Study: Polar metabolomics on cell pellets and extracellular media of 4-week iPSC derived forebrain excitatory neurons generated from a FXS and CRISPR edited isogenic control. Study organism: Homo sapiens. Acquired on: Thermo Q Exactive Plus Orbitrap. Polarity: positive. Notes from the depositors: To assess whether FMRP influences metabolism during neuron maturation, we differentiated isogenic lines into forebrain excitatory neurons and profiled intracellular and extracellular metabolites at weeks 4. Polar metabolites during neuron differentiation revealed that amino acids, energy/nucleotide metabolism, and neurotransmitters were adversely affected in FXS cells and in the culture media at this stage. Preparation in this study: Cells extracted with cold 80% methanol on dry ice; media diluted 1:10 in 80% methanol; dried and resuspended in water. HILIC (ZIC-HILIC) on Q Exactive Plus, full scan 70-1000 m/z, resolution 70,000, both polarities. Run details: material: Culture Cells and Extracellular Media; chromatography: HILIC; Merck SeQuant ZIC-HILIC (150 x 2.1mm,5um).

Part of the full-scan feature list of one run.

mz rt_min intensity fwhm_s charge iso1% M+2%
234.918 12.16 8.3e4 80 - - -
272.186 12.16 4.5e4 31 - - -
374.903 12.16 4.2e4 42 - - -
254.175 12.16 4.2e4 48 - - -
137.071 12.19 1.2e5 42 - - -
129.055 12.19 4.4e4 19 - - -
192.175 12.19 3.8e4 10 - - -
211.108 12.19 3.2e4 9 - - -
160.097 12.21 7.5e4 163 - - -
259.190 12.21 6.4e4 128 - - -
222.098 12.21 5.6e4 87 - - -
99.067 12.21 5.4e4 80 - - -
221.024 12.21 3.9e4 19 - - -
161.092 12.21 3.6e4 22 - - -
266.115 12.21 3.3e4 16 - - -
273.142 12.24 1.1e5 20 - - -
165.071 12.24 6.9e4 102 - - -
197.129 12.24 5.8e4 119 - - -
105.070 12.24 5.4e4 31 - - -
113.112 12.24 4.1e4 10 - - -
133.086 12.24 3.9e4 9 - - -
158.986 12.24 3.4e4 9 - - -
233.150 12.26 4.2e5 23 - - -
234.134 12.26 1.5e5 23 - - -
198.113 12.26 1.4e5 33 - - -
157.989 12.26 4.6e4 57 - - -
135.117 12.26 4.4e4 61 - - -
159.100 12.26 3.7e4 6 - - -
168.066 12.26 3.7e4 17 - - -
220.170 12.26 3.5e4 15 - - -
200.237 12.26 3.5e4 29 - - -
182.081 12.26 3.5e4 12 - - -
136.112 12.26 3.4e4 10 - - -
183.102 12.26 3.0e4 13 - - -
285.181 12.29 3.7e4 16 - - -
180.138 12.29 3.4e4 13 - - -
215.139 12.31 1.0e5 30 - - -
179.118 12.33 4.0e4 22 - - -
252.158 12.33 3.9e4 15 - - -
398.233 12.33 3.4e4 25 - - -
